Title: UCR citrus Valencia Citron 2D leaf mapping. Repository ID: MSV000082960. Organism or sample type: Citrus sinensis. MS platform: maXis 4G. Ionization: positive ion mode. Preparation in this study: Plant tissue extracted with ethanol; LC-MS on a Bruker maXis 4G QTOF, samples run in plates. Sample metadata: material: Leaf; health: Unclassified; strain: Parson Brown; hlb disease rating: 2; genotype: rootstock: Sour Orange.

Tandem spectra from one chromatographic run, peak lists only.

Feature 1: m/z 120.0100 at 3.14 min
peak_mz: 120.0097, 115.0032, 96.9926, 78.9666
rel_int: 100, 6, 11, 4

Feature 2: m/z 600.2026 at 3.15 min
peak_mz: 555.1584, 554.1588, 538.1522, 537.1571, 536.1507, 229.0667, 196.0876, 195.0794, 183.0781, 177.0313
rel_int: 16, 34, 15, 27, 100, 60, 19, 29, 15, 29

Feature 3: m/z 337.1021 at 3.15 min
peak_mz: 337.1008, 325.0321, 291.2097, 273.0414, 242.9871, 205.0805, 201.0115, 175.1088, 163.0694, 121.0619
rel_int: 100, 9, 10, 10, 8, 7, 9, 7, 7, 9

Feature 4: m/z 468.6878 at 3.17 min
peak_mz: 468.6891, 467.1330, 466.1289, 461.6769, 460.1739, 454.6945, 304.0795, 289.0508, 271.0460, 130.0635
rel_int: 100, 7, 15, 5, 10, 4, 17, 10, 3, 17

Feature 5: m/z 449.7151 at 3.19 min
peak_mz: 400.1851, 288.0838, 273.0629, 240.1008, 226.1173, 203.0697, 159.0887, 130.0636, 105.0327, 84.0424
rel_int: 27, 100, 62, 67, 49, 31, 41, 35, 28, 25

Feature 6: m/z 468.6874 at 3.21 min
peak_mz: 468.6894, 466.1286, 460.1776, 454.6950, 419.1596, 395.6501, 304.0793, 289.0609, 237.0906, 130.0640
rel_int: 100, 3, 5, 3, 2, 2, 4, 3, 2, 10

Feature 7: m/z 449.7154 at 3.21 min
peak_mz: 400.1830, 386.1857, 385.6814, 371.6741, 288.0840, 273.0610, 226.1135, 159.0892, 130.0617, 105.0323
rel_int: 54, 38, 33, 39, 100, 81, 35, 72, 60, 77

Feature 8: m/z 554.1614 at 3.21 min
peak_mz: 554.1600, 537.1532, 536.1523, 407.1005, 229.0654, 183.0776, 179.0464, 171.0750, 167.0847, 132.9700
rel_int: 16, 43, 82, 13, 42, 100, 10, 12, 12, 10

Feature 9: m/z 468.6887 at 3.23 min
peak_mz: 468.6873, 467.1860, 460.1650, 413.1688, 391.1633, 285.8658, 277.1011, 234.0474, 145.1004, 130.0617
rel_int: 100, 6, 9, 6, 7, 5, 8, 6, 6, 8

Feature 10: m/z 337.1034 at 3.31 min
peak_mz: 337.1002, 326.0441, 317.0976, 298.1364, 296.9065, 296.0922, 294.9085, 283.6897, 215.0879, 215.0513
rel_int: 100, 13, 11, 8, 9, 7, 7, 7, 9, 7

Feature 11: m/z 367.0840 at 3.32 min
peak_mz: 367.0852, 359.1648, 347.1196, 246.0840, 245.0819, 230.0894, 205.0174, 204.0719, 203.0685, 137.0955
rel_int: 9, 12, 13, 8, 39, 9, 8, 14, 100, 10

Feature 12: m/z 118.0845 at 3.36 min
peak_mz: 118.0840, 104.0281, 98.9847
rel_int: 100, 11, 8

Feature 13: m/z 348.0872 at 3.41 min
peak_mz: 330.0939, 328.6558, 304.0849, 302.0846, 266.1192, 259.0407, 244.1614, 231.0478, 207.0593, 161.9089
rel_int: 21, 17, 14, 24, 15, 100, 14, 17, 17, 22

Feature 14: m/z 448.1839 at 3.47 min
peak_mz: 448.1880, 389.9868, 367.1622, 288.1276, 273.1283, 245.0788, 214.1264, 203.0695, 175.0383, 127.0364
rel_int: 68, 13, 18, 14, 13, 16, 12, 100, 22, 12

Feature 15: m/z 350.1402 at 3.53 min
peak_mz: 305.0840, 287.0715, 259.0951, 253.0856, 248.0921, 243.1019, 203.0666, 192.0364, 189.0503, 151.1152
rel_int: 100, 18, 17, 13, 14, 93, 18, 10, 74, 10

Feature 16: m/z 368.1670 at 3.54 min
peak_mz: 368.1649, 359.1545, 358.1524, 285.1179, 283.1078, 278.1318, 231.0991, 217.0546, 207.0641, 175.0368
rel_int: 100, 11, 11, 12, 15, 12, 8, 9, 24, 14

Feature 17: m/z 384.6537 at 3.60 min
peak_mz: 384.6519, 383.0756, 363.1437, 362.1459, 317.1320, 208.0034, 183.0971, 106.0398, 105.0320, 95.0466
rel_int: 100, 19, 18, 8, 8, 8, 7, 16, 89, 7

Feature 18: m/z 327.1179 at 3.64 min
peak_mz: 327.1223, 299.0289, 271.0929, 260.9131, 239.0788, 232.9596, 230.0569, 203.0366, 159.0800, 119.0582
rel_int: 100, 10, 13, 10, 19, 9, 9, 10, 11, 9

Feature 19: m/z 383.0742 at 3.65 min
peak_mz: 383.0790, 381.1455, 367.2583, 366.1740, 340.1317, 317.1521, 313.1507, 275.0612, 106.0379, 105.0303
rel_int: 29, 11, 8, 12, 9, 10, 11, 9, 14, 100

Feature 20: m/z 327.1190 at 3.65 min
peak_mz: 307.0837, 292.1119, 271.0946, 257.0821, 239.0656, 225.0866, 205.1208, 197.0958, 106.0322, 105.0338
rel_int: 62, 50, 100, 60, 98, 59, 56, 49, 59, 69

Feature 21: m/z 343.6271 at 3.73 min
peak_mz: 293.1025, 280.1111, 259.1098, 250.1030, 241.0952, 238.1012, 229.1012, 224.0863, 220.0898, 98.9737
rel_int: 54, 43, 55, 100, 32, 38, 50, 33, 32, 35

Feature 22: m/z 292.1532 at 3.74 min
peak_mz: 292.1512, 290.1279, 247.0933, 234.1105, 233.1071, 189.0571, 161.0694, 154.0643, 131.0662, 130.0644
rel_int: 12, 100, 20, 20, 30, 7, 15, 7, 10, 82

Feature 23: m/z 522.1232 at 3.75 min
peak_mz: 522.1232, 276.0760, 275.0692, 274.0696, 269.0811
rel_int: 66, 4, 23, 100, 7

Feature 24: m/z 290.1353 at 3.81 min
peak_mz: 273.0639, 246.0826, 245.0777, 233.1035, 232.0951, 230.0485, 229.0831, 215.0363, 203.0685, 130.0618
rel_int: 10, 17, 100, 22, 8, 11, 10, 10, 32, 34

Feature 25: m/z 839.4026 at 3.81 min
peak_mz: 659.3399, 515.3080, 500.3040, 499.2973, 498.2868, 497.2869, 480.2925, 433.2729, 245.1507, 149.0919
rel_int: 10, 7, 8, 9, 38, 100, 6, 9, 10, 15

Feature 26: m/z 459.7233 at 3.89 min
peak_mz: 459.7240, 457.2005, 446.2334, 445.7198, 410.2087, 364.1841, 360.6822, 353.6638, 304.1347, 281.1320
rel_int: 100, 3, 3, 6, 2, 2, 2, 5, 2, 2

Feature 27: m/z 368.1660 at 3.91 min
peak_mz: 368.1660, 350.1482, 336.1293, 265.1516, 256.1422, 207.0599, 175.0400, 145.0471, 127.0358, 85.0278
rel_int: 100, 4, 3, 3, 3, 4, 7, 4, 4, 7

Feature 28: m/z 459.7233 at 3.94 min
peak_mz: 459.7242, 458.1849, 445.7226, 396.3625, 353.6611, 278.1208, 268.1315, 266.1493, 243.0951, 135.0782
rel_int: 100, 3, 7, 3, 2, 3, 2, 3, 3, 2

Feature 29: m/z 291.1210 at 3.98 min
peak_mz: 291.1177, 251.0611, 245.0745, 219.0639, 203.0698, 202.0262, 191.0310, 188.0416, 187.0373, 130.0594
rel_int: 100, 14, 28, 11, 67, 10, 20, 17, 25, 12

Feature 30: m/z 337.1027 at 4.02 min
peak_mz: 337.1001, 325.2616, 309.0349, 297.1127, 293.0699, 259.0872, 215.0568, 200.0342, 175.0079, 130.0481
rel_int: 100, 7, 8, 11, 8, 8, 7, 9, 8, 6

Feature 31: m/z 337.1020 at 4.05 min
peak_mz: 337.1001, 330.9633, 312.9256, 307.8892, 305.0777, 292.0376, 283.0904, 282.0898, 248.9296, 155.0837
rel_int: 100, 7, 11, 9, 6, 6, 7, 6, 8, 8

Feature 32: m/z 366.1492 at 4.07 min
peak_mz: 366.1488, 357.6507, 357.1464, 352.1996, 335.1651, 300.3065, 285.0794, 183.0667, 143.1026, 119.0869
rel_int: 100, 12, 12, 5, 6, 5, 5, 5, 5, 8

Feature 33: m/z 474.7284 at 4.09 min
peak_mz: 474.7267, 466.2154, 465.7248, 461.7198, 459.7168, 411.7024, 394.6831, 308.0236, 201.0214, 161.1291
rel_int: 100, 12, 14, 7, 6, 6, 6, 6, 6, 7

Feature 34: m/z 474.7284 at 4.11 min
peak_mz: 474.7295, 473.1342, 468.2020, 466.7151, 466.2216, 465.7268, 459.7292, 459.6862, 397.2114, 229.0936
rel_int: 100, 4, 4, 4, 5, 7, 7, 4, 4, 4

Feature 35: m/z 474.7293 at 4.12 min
peak_mz: 474.7280, 473.1776, 467.7278, 466.2242, 465.7240, 452.7336, 451.7340, 359.1649, 331.7667, 325.1362
rel_int: 100, 4, 5, 9, 12, 6, 4, 5, 4, 4

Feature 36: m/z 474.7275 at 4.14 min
peak_mz: 474.7288, 467.7400, 466.7228, 466.2264, 465.7235, 461.2343, 451.7207, 445.7288, 443.9892, 289.1050
rel_int: 100, 3, 4, 5, 11, 3, 7, 3, 3, 3

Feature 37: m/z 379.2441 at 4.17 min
peak_mz: 379.2406, 357.1536, 340.1241, 308.0710, 291.0706, 277.1768, 221.0558, 125.0564, 116.9840, 93.0713
rel_int: 100, 8, 8, 8, 7, 33, 8, 7, 7, 7

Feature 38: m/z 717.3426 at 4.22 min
peak_mz: 717.3447, 715.3279, 557.3025, 555.2788, 535.3188, 517.3109, 516.3021, 515.2991, 435.1964, 339.1411
rel_int: 100, 4, 2, 2, 2, 2, 3, 2, 2, 3

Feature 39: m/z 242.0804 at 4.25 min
peak_mz: 242.0784, 229.1070, 224.0823, 220.0480, 212.0807, 200.0674, 198.0534, 189.0528, 168.0769, 127.1122
rel_int: 100, 6, 6, 7, 6, 11, 6, 13, 6, 7

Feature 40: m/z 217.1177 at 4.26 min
peak_mz: 217.1149, 215.0977, 198.9945, 195.0506, 193.0429, 180.1111, 175.0204, 172.1303, 161.0294, 150.0213
rel_int: 100, 15, 24, 11, 12, 14, 10, 10, 10, 16

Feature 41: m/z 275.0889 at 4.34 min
peak_mz: 275.0878, 273.0909, 273.0509, 259.0321, 258.0687, 252.9623, 233.0409, 216.9732, 216.9436, 205.0484
rel_int: 100, 14, 16, 13, 13, 9, 10, 10, 9, 19

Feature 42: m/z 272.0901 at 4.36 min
peak_mz: 272.0883, 258.0698, 257.0676, 242.0449, 229.0706, 229.0321, 228.0645, 214.0451, 122.0583, 84.9565
rel_int: 100, 10, 71, 5, 3, 2, 4, 7, 3, 2

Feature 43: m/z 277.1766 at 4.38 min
peak_mz: 277.1743, 259.1672, 259.0923, 252.9635, 234.9503, 216.9800, 203.0873, 189.0521, 184.0732, 163.1478
rel_int: 100, 7, 7, 7, 8, 7, 5, 10, 5, 6

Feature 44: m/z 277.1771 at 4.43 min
peak_mz: 277.1753, 257.9642, 252.9612, 243.1017, 236.9418, 234.9482, 229.9937, 216.9606, 211.9823, 189.0533
rel_int: 100, 14, 26, 27, 13, 36, 29, 13, 13, 35

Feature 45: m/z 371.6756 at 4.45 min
peak_mz: 371.6757, 363.1715, 362.6651, 350.1645, 349.6653, 343.1072, 340.6525, 335.6618, 327.1647, 323.0761
rel_int: 100, 4, 7, 13, 11, 3, 6, 7, 4, 4

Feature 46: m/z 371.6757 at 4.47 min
peak_mz: 371.6737, 362.6679, 350.1612, 349.6565, 341.6540, 341.1538, 328.1544, 327.6545, 312.1370, 242.1103
rel_int: 100, 10, 6, 5, 7, 7, 6, 16, 4, 4

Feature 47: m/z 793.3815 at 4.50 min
peak_mz: 793.3860, 791.3835, 790.8751, 790.3810, 775.3719, 772.4157, 765.3870, 721.3795, 405.6792, 405.1795
rel_int: 100, 3, 3, 3, 2, 2, 3, 2, 3, 3

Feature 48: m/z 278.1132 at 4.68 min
peak_mz: 257.0486, 254.9517, 243.0424, 236.9424, 216.9698, 198.9547, 193.9521, 166.0469, 163.1506, 81.0296
rel_int: 41, 48, 37, 37, 100, 39, 39, 81, 37, 38

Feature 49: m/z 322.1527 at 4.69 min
peak_mz: 322.1552, 300.9073, 299.0846, 281.1013, 281.0771, 272.9314, 205.0954, 189.1012, 135.0515, 134.0593
rel_int: 58, 5, 8, 4, 9, 4, 11, 6, 4, 100

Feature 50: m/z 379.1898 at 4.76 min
peak_mz: 379.1917, 160.0099, 159.0075, 95.0087
rel_int: 14, 5, 100, 10

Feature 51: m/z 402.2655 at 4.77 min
peak_mz: 400.1434, 391.1582, 326.9544, 272.1004, 203.1769, 195.0658, 195.0221, 174.9806, 137.0254, 107.0839
rel_int: 13, 7, 6, 8, 7, 12, 7, 8, 100, 7

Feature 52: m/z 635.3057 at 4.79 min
peak_mz: 575.2823, 515.2671, 470.2205, 469.2186, 451.2111, 423.2176, 405.2118, 381.2050, 339.1920, 207.0994
rel_int: 25, 24, 23, 100, 61, 54, 42, 25, 21, 27

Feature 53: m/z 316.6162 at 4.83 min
peak_mz: 306.1099, 294.1036, 291.0956, 285.0999, 282.0892, 273.0898, 263.1042, 175.0374, 149.0558, 95.0114
rel_int: 10, 22, 11, 7, 100, 11, 8, 11, 22, 8

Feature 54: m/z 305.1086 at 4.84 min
peak_mz: 293.0966, 291.0899, 286.9239, 282.0883, 275.1169, 259.0953, 215.0793, 160.0470, 143.0847, 134.0646
rel_int: 15, 21, 16, 100, 16, 35, 21, 15, 26, 15

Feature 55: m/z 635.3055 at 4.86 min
peak_mz: 575.2912, 529.2491, 487.2365, 470.2209, 469.2182, 451.2084, 423.2231, 405.2036, 381.2044, 267.1723
rel_int: 29, 38, 42, 32, 100, 41, 37, 30, 29, 28

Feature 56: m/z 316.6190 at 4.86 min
peak_mz: 294.1017, 282.0923, 273.0794, 241.0397, 223.0968, 221.0816, 187.0703, 179.0955, 149.0587, 145.9443
rel_int: 49, 80, 27, 16, 18, 14, 22, 13, 100, 14

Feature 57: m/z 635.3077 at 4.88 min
peak_mz: 515.2608, 487.2385, 470.2269, 469.2215, 451.2094, 441.2224, 423.2149, 415.2090, 405.2072, 377.2080
rel_int: 33, 27, 25, 100, 27, 48, 40, 25, 53, 26

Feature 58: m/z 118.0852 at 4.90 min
peak_mz: 118.0843, 108.0351, 106.9891, 97.9891
rel_int: 100, 12, 9, 6

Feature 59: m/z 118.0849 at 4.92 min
peak_mz: 118.0857, 103.9924, 96.9939
rel_int: 100, 5, 8

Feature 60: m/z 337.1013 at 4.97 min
peak_mz: 337.1001, 335.0797, 325.1824, 325.0149, 300.9079, 294.9208, 272.1089, 252.0318, 218.1631, 86.1034
rel_int: 100, 9, 18, 10, 12, 14, 14, 11, 14, 11
